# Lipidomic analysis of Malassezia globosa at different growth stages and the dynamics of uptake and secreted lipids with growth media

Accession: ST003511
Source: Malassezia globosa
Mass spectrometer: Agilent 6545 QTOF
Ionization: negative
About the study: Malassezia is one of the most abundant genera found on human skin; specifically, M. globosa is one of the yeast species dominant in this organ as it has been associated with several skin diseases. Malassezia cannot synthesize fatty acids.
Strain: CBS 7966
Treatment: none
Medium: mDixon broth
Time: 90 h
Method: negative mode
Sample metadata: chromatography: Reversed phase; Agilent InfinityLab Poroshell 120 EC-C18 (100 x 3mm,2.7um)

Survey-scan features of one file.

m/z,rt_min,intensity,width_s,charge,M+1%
219.049,14.21,1.5e3,4,-,-
451.293,14.21,1.2e3,3,-,-
246.065,14.22,1.3e3,7,-,-
154.984,14.23,9.4e2,13,-,-
119.025,14.23,9.3e2,12,-,-
217.036,14.24,1.2e3,3,-,-
193.011,14.24,9.8e2,2,-,-
245.030,14.25,9.4e2,3,-,-
293.180,14.26,1.4e3,4,-,-
176.004,14.28,9.1e2,5,-,-
185.010,14.30,9.1e2,3,-,-
805.986,14.31,8.7e2,38,-,-
218.052,14.31,9.1e2,10,-,-
263.035,14.32,1.0e3,1,-,-
509.459,14.33,1.3e3,6,-,-
200.060,14.33,8.8e2,7,-,-
443.351,14.34,8.9e2,5,-,-
510.463,14.34,1.0e3,3,-,-
139.007,14.35,1.3e3,3,-,-
231.012,14.35,9.5e2,13,-,-
725.536,14.36,1.5e3,6,-,-
102.005,14.36,1.0e3,5,-,-
109.041,14.36,1.0e3,9,-,-
173.028,14.36,1.0e3,16,-,-
132.923,14.37,1.7e3,9,-,-
701.557,14.37,1.1e3,5,-,-
186.956,14.39,1.0e3,9,-,-
529.321,14.39,1.1e3,9,-,-
429.285,14.39,9.5e2,6,-,-
158.026,14.40,8.6e2,10,-,-
175.874,14.41,9.8e2,23,-,-
246.026,14.41,1.7e3,6,-,-
159.025,14.41,8.9e2,4,-,-
461.331,14.41,8.6e2,15,-,-
182.988,14.42,1.6e3,2,-,-
255.234,14.42,1.1e3,7,-,-
104.001,14.44,1.2e3,2,-,-
581.528,14.46,9.3e2,5,1,51
462.314,14.46,1.0e3,4,-,-
460.334,14.46,8.6e2,2,-,-
128.999,14.47,1.3e3,14,-,-
415.320,14.47,8.9e2,2,-,-
429.304,14.49,1.1e3,35,-,-
557.336,14.49,9.8e2,9,-,-
417.323,14.49,1.6e3,18,-,-
176.020,14.49,1.1e3,4,-,-
560.331,14.49,9.8e2,33,-,-
339.329,14.50,9.6e2,9,-,-
177.017,14.51,1.5e3,5,-,-
147.065,14.51,8.8e2,5,-,-
220.028,14.52,1.0e3,3,-,-
257.938,14.52,9.2e2,3,-,-
129.002,14.53,1.2e3,2,-,-
160.009,14.54,1.3e3,9,-,-
1107.258,14.54,1.2e3,4,-,-
219.012,14.54,1.0e3,9,-,-
276.019,14.54,8.7e2,3,-,-
162.007,14.55,9.2e2,11,-,-
313.079,14.55,9.6e2,6,-,-
1078.248,14.55,9.4e2,5,-,-
165.041,14.56,1.7e3,6,-,-
128.001,14.56,1.5e3,2,-,-
1170.263,14.56,1.1e3,4,1,59
247.026,14.57,1.1e3,12,-,-
239.060,14.57,1.6e3,6,-,-
218.031,14.58,1.6e3,2,-,-
1167.262,14.58,1.4e3,4,1,108
223.028,14.58,1.0e3,8,-,-
159.022,14.58,9.4e2,7,-,-
1045.808,14.58,8.6e2,2,1,51
116.928,14.62,1.2e3,5,-,-
128.999,14.62,1.2e3,5,-,-
192.015,14.63,1.0e3,19,-,-
429.286,14.64,8.8e2,7,-,-
983.993,14.64,8.8e2,27,-,-
247.027,14.65,1.3e3,2,-,-
1035.259,14.66,1.2e3,5,1,53
201.056,14.66,1.1e3,11,-,-
186.957,14.66,9.8e2,5,-,-
265.148,14.66,9.3e2,10,-,-
134.894,14.67,8.8e2,4,-,-
461.331,14.67,1.1e3,9,-,-
1033.259,14.68,1.2e3,6,-,-
218.014,14.68,9.5e2,9,-,-
104.001,14.69,1.6e3,1,-,-
125.900,14.70,1.2e3,3,-,-
118.996,14.72,9.7e2,6,-,-
217.013,14.72,8.8e2,2,-,-
193.012,14.73,1.0e3,2,-,-
129.003,14.73,9.6e2,4,-,-
231.012,14.74,1.0e3,9,-,-
532.320,14.75,1.3e3,33,-,-
109.041,14.76,1.0e3,8,-,-
230.014,14.76,9.6e2,11,-,-
262.039,14.76,9.3e2,8,-,-
284.269,14.76,1.0e3,14,-,-
104.021,14.78,9.2e2,13,-,-
135.004,14.82,9.7e2,2,-,-
471.382,14.83,1.0e3,19,-,-
163.003,14.83,8.8e2,16,-,-
339.328,14.85,1.2e3,3,-,-
611.506,14.85,9.4e2,4,-,-
247.024,14.86,1.5e3,2,-,-
250.022,14.86,9.0e2,3,-,-
186.956,14.88,1.2e3,4,-,-
217.036,14.88,9.9e2,3,-,-
957.969,14.88,8.9e2,17,-,-
529.322,14.88,1.1e3,17,-,-
162.008,14.89,9.0e2,9,-,-
637.522,14.89,8.7e2,7,1,46
175.874,14.90,1.1e3,3,-,-
119.025,14.90,8.7e2,22,-,-
159.022,14.92,9.4e2,3,-,-
159.032,14.92,9.9e2,19,-,-
278.034,14.95,9.5e2,4,-,-
161.004,14.96,1.3e3,10,-,-
505.323,14.96,9.1e2,2,-,-
255.233,14.96,1.1e3,3,-,-
221.008,14.97,1.0e3,5,-,-
281.250,14.97,9.9e2,4,-,-
177.017,14.98,1.2e3,2,-,-
529.324,14.99,9.5e2,6,-,-
147.064,15.00,1.2e3,2,-,-
201.056,15.00,9.0e2,12,-,-
102.006,15.01,1.4e3,3,-,-
189.022,15.03,1.0e3,3,-,-
128.002,15.04,1.6e3,6,-,-
276.019,15.04,9.4e2,3,-,-
109.041,15.06,1.0e3,2,-,-
168.836,15.06,1.1e3,3,-,-
159.023,15.06,9.7e2,7,-,-
517.322,15.07,1.2e3,19,-,-
148.008,15.08,1.6e3,5,-,-
190.019,15.08,1.6e3,6,-,-
129.000,15.09,1.5e3,13,-,-
102.005,15.10,1.2e3,6,-,-
107.026,15.10,1.1e3,4,-,-
326.188,15.11,1.1e3,6,-,-
218.014,15.11,9.5e2,32,-,-
490.319,15.12,1.3e3,5,-,-
202.999,15.12,1.1e3,6,-,-
532.320,15.13,1.4e3,21,-,-
207.011,15.13,1.4e3,5,-,-
451.295,15.13,1.4e3,10,-,-
989.233,15.13,1.2e3,4,1,96
557.334,15.13,1.1e3,5,-,-
503.320,15.13,1.0e3,10,1,50
502.324,15.13,9.5e2,4,-,-
337.206,15.13,1.2e3,9,-,-
461.330,15.13,9.0e2,10,-,-
112.007,15.14,1.6e3,9,-,-
160.009,15.14,1.5e3,6,-,-
1175.780,15.14,1.4e3,10,-,-
230.015,15.14,1.0e3,11,-,-
250.020,15.14,9.8e2,3,-,-
275.019,15.14,9.5e2,5,-,-
607.460,15.15,9.4e2,8,-,-
416.326,15.15,8.6e2,9,-,-
231.014,15.15,1.5e3,5,-,-
116.929,15.15,1.5e3,1,-,-
239.060,15.15,1.0e3,5,-,-
557.370,15.15,9.0e2,5,-,-
565.379,15.16,9.0e2,8,-,-
220.028,15.17,1.4e3,1,-,-
471.382,15.17,1.1e3,6,-,-
219.029,15.17,1.5e3,13,-,-
193.012,15.17,1.2e3,15,-,-
192.016,15.17,1.1e3,5,-,-
535.475,15.17,9.0e2,16,-,-
1176.783,15.17,8.9e2,15,1,51
729.618,15.18,1.5e3,11,1,58
155.018,15.18,1.1e3,3,-,-
145.049,15.18,9.8e2,7,-,-
443.351,15.18,1.4e3,8,-,-
429.285,15.18,9.3e2,3,-,-
116.026,15.19,1.2e3,4,-,-
415.322,15.19,1.1e3,9,-,-
156.014,15.19,1.5e3,9,-,-
231.012,15.19,1.4e3,7,-,-
461.331,15.19,9.3e2,3,-,-
136.863,15.19,9.0e2,9,-,-
445.318,15.20,8.8e2,7,-,-
562.494,15.21,1.5e3,8,-,-
233.029,15.21,1.2e3,3,-,-
381.234,15.21,9.2e2,6,-,-
262.038,15.21,9.9e2,10,-,-
501.324,15.22,8.9e2,23,-,-
218.031,15.22,1.8e3,11,-,-
173.010,15.22,1.2e3,2,-,-
265.149,15.22,9.7e2,12,-,-
200.059,15.22,9.0e2,4,-,-
221.008,15.23,1.0e3,3,-,-
185.010,15.23,9.9e2,5,-,-
297.154,15.23,8.9e2,10,-,-
223.028,15.23,9.5e2,2,-,-
217.036,15.24,1.0e3,9,-,-
139.007,15.24,1.3e3,12,-,-
162.893,15.26,8.8e2,10,-,-
176.020,15.26,1.3e3,4,-,-
104.021,15.27,8.7e2,9,-,-
116.025,15.27,8.7e2,25,-,-
182.989,15.28,1.4e3,4,-,-
175.874,15.28,1.2e3,7,-,-
174.024,15.28,1.4e3,4,-,-
231.014,15.33,1.0e3,13,-,-
230.015,15.34,1.1e3,7,-,-
200.059,15.34,9.0e2,9,-,-
206.015,15.35,1.4e3,10,-,-
221.024,15.35,1.1e3,7,-,-
159.021,15.36,1.2e3,4,-,-
284.269,15.36,1.6e3,3,-,-
104.001,15.36,1.5e3,3,-,-
186.956,15.36,9.7e2,11,-,-
475.307,15.38,9.4e2,7,-,-
129.003,15.38,9.9e2,4,-,-
119.025,15.38,9.4e2,16,-,-
251.018,15.39,9.3e2,6,-,-
116.928,15.40,1.4e3,1,-,-
202.999,15.40,8.8e2,11,-,-
107.025,15.42,1.0e3,11,-,-
147.065,15.42,8.6e2,2,-,-
173.028,15.42,1.0e3,4,-,-
163.003,15.43,1.2e3,4,-,-
474.312,15.44,1.1e3,1,-,-
239.061,15.44,1.0e3,2,-,-
118.996,15.46,1.3e3,5,-,-
218.928,15.47,1.9e3,5,-,-
129.004,15.47,1.3e3,4,-,-
725.487,15.47,9.1e2,6,-,-
112.006,15.48,1.5e3,2,-,-
339.329,15.48,1.0e3,2,-,-
560.332,15.48,9.1e2,3,-,-
490.315,15.49,9.0e2,7,-,-
415.320,15.50,9.8e2,2,-,-
234.026,15.51,1.3e3,5,-,-
501.308,15.51,9.7e2,7,-,-
312.172,15.51,9.5e2,6,-,-
262.038,15.52,9.6e2,21,-,-
191.016,15.52,1.9e3,9,-,-
161.012,15.53,1.1e3,4,-,-
142.925,15.53,1.4e3,4,-,-
189.023,15.53,1.2e3,5,-,-
221.024,15.53,9.4e2,5,-,-
107.025,15.54,1.0e3,3,-,-
185.011,15.54,9.5e2,7,-,-
105.017,15.55,1.8e3,8,-,-
170.833,15.55,1.4e3,5,-,-
177.002,15.55,1.2e3,11,-,-
175.873,15.56,1.7e3,2,-,-
247.025,15.56,1.5e3,8,-,-
1019.793,15.56,1.3e3,3,1,55
177.016,15.57,1.1e3,4,-,-
192.015,15.57,9.7e2,6,-,-
200.059,15.57,8.7e2,8,-,-
472.315,15.59,1.0e3,13,-,-
128.999,15.60,1.9e3,7,-,-
142.925,15.61,1.1e3,2,-,-
125.899,15.61,1.0e3,6,-,-
202.999,15.61,9.0e2,3,-,-
134.865,15.62,1.7e3,5,-,-
163.003,15.63,1.2e3,3,-,-
172.830,15.66,1.3e3,7,-,-
1241.281,15.66,1.2e3,5,1,119
223.028,15.67,1.4e3,5,-,-
239.060,15.67,2.0e3,6,-,-
216.016,15.67,9.2e2,3,-,-
313.079,15.68,9.0e2,6,-,-
1045.809,15.68,1.5e3,5,1,85
160.008,15.68,1.1e3,7,-,-
186.956,15.68,9.4e2,2,-,-
221.024,15.69,1.2e3,12,-,-
165.041,15.69,1.4e3,5,-,-
145.015,15.70,1.1e3,4,-,-
503.327,15.70,9.0e2,3,-,-
201.056,15.70,1.4e3,2,-,-
231.012,15.70,1.1e3,31,-,-
109.041,15.72,8.8e2,3,-,-
561.328,15.72,8.8e2,9,-,-
102.005,15.73,1.0e3,3,-,-
1156.263,15.75,1.1e3,5,1,53
284.269,15.76,1.2e3,7,-,-
161.005,15.76,1.0e3,5,-,-
162.007,15.76,8.8e2,13,-,-
1153.267,15.77,1.8e3,6,-,-
1155.265,15.77,1.6e3,5,-,-
129.002,15.77,1.2e3,3,-,-
128.998,15.78,1.3e3,4,-,-
278.035,15.79,9.0e2,2,-,-
200.060,15.82,8.7e2,5,-,-
223.028,15.82,1.1e3,9,-,-
529.317,15.82,8.9e2,3,-,-
458.318,15.82,8.7e2,7,-,-
461.329,15.84,1.2e3,7,-,-
128.999,15.84,2.0e3,1,-,-
246.065,15.84,1.8e3,2,-,-
218.053,15.84,1.0e3,9,-,-
202.998,15.85,9.0e2,5,-,-
104.021,15.85,8.9e2,5,-,-
160.008,15.87,1.2e3,9,-,-
161.006,15.87,1.0e3,5,-,-
452.293,15.87,9.3e2,3,-,-
132.868,15.87,1.5e3,2,-,-
475.306,15.88,1.0e3,2,-,-
250.023,15.88,9.2e2,3,-,-
107.025,15.88,9.1e2,2,-,-
119.025,15.89,1.2e3,8,-,-
145.049,15.90,9.8e2,3,-,-
557.369,15.91,9.8e2,6,-,-
248.025,15.92,1.7e3,14,-,-
1107.277,15.92,9.2e2,6,-,-
104.021,15.93,1.0e3,2,-,-
415.321,15.93,9.4e2,15,-,-
218.013,15.93,8.6e2,12,-,-
246.027,15.93,1.2e3,26,-,-
142.925,15.94,1.1e3,5,-,-
500.311,15.94,9.4e2,12,-,-
176.005,15.97,1.0e3,6,-,-
221.024,15.97,8.8e2,8,-,-
104.021,15.97,9.5e2,8,-,-
257.938,15.99,8.8e2,8,-,-
957.968,16.02,1.1e3,10,-,-
159.022,16.02,9.8e2,7,-,-
165.041,16.02,9.8e2,7,-,-
490.316,16.04,1.0e3,4,-,-
128.002,16.09,1.6e3,9,-,-
533.318,16.09,1.1e3,7,-,-
609.561,16.09,1.1e3,7,1,49
109.041,16.10,1.0e3,5,-,-
529.319,16.10,1.4e3,3,-,-
247.024,16.10,1.4e3,27,-,-
200.060,16.10,8.6e2,5,-,-
502.324,16.11,1.0e3,10,-,-
162.007,16.12,1.2e3,3,-,-
805.987,16.12,8.8e2,17,-,-
200.060,16.16,9.6e2,3,-,-
192.015,16.17,1.2e3,8,-,-
474.314,16.17,1.2e3,2,-,-
109.041,16.17,1.1e3,5,-,-
129.003,16.18,1.1e3,8,-,-
128.998,16.19,1.8e3,6,-,-
255.233,16.19,1.1e3,2,-,-
659.528,16.19,1.9e3,5,1,42
614.525,16.20,1.3e3,5,-,-
182.989,16.20,1.3e3,2,-,-
118.996,16.20,1.1e3,3,-,-
490.322,16.21,9.4e2,4,-,-
189.022,16.22,1.0e3,5,-,-
123.902,16.23,1.4e3,2,-,-
501.307,16.24,1.1e3,8,-,-
159.032,16.26,9.8e2,25,-,-
219.049,16.26,2.0e3,2,-,-
247.028,16.26,9.6e2,3,-,-
159.021,16.27,1.2e3,5,-,-
234.026,16.29,1.8e3,7,-,-
174.025,16.30,1.6e3,2,-,-
490.317,16.30,1.1e3,11,-,-
429.285,16.31,1.1e3,24,-,-
116.025,16.31,1.1e3,9,-,-
248.960,16.31,9.1e2,3,-,-
462.316,16.31,9.0e2,7,-,-
219.012,16.32,9.8e2,7,-,-
200.059,16.33,9.2e2,8,-,-
221.025,16.33,9.0e2,10,-,-
277.036,16.33,9.5e2,6,-,-
230.014,16.35,1.2e3,3,-,-
148.008,16.35,1.7e3,4,-,-
503.321,16.35,1.0e3,28,-,-
216.016,16.35,8.9e2,3,-,-
1065.251,16.36,9.6e2,4,1,52
201.056,16.36,1.1e3,3,-,-
1063.253,16.36,9.0e2,5,-,-
134.865,16.37,1.5e3,3,-,-
160.009,16.38,1.0e3,15,-,-
104.001,16.38,1.4e3,2,-,-
501.306,16.39,1.0e3,5,-,-
128.999,16.40,1.2e3,9,-,-
529.323,16.41,1.4e3,4,-,-
231.013,16.42,1.3e3,12,-,-
109.041,16.42,1.0e3,5,-,-
105.017,16.43,1.5e3,2,-,-
502.326,16.43,9.5e2,3,-,-
472.315,16.43,1.2e3,3,-,-
116.921,16.44,8.9e2,5,-,-
233.029,16.45,9.9e2,9,-,-
129.002,16.45,1.4e3,7,-,-
112.007,16.45,1.4e3,2,-,-
206.014,16.45,1.2e3,12,-,-
119.025,16.45,8.8e2,6,-,-
415.322,16.46,1.1e3,9,-,-
155.017,16.48,9.7e2,2,-,-
104.021,16.48,8.7e2,7,-,-
337.207,16.49,1.7e3,9,-,-
118.996,16.49,1.3e3,4,-,-
160.009,16.49,1.3e3,4,-,-
501.309,16.50,1.1e3,12,-,-
1175.779,16.50,1.1e3,11,-,-
159.022,16.51,9.7e2,1,-,-
607.459,16.51,1.0e3,3,-,-
502.323,16.51,9.9e2,12,-,-
202.002,16.51,9.5e2,3,-,-
